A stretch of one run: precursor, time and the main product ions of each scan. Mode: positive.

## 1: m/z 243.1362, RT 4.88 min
106.9507 10
132.9692 3
142.1326 3
202.0396 5
243.1362 100

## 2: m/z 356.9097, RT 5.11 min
90.9767 100
220.9345 69
288.9217 29

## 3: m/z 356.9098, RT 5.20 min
90.9767 100
158.9638 5
220.9345 84
288.9218 32

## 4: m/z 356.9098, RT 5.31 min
90.9766 100
158.9640 5
220.9346 74
288.9219 32

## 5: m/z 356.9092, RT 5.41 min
90.9767 100
158.9636 5
220.9346 72
288.9219 32

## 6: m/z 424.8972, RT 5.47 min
90.9767 100
158.9647 4
220.9346 75
288.9219 53

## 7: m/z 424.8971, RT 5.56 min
90.9767 100
158.9640 5
220.9346 83
288.9221 43

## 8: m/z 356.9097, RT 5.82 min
90.9767 100
158.9639 5
220.9347 82
288.9219 33

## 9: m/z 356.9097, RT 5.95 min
90.9767 100
158.9640 6
220.9346 77
288.9219 37

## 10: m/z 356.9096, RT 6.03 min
90.9767 100
158.9640 6
220.9345 72
288.9219 31

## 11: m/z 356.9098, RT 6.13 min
90.9766 100
158.9644 3
220.9345 75
288.9220 37

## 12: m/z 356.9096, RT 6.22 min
90.9766 100
158.9643 6
220.9346 79
288.9219 31

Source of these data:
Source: Tunicata
Instrument: 6545 Q-TOF LC/MS
Preparation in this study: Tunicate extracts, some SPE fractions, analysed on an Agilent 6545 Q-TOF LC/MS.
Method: Agilent 6545 Q-TOF LC/MS
Material: tunicate
Data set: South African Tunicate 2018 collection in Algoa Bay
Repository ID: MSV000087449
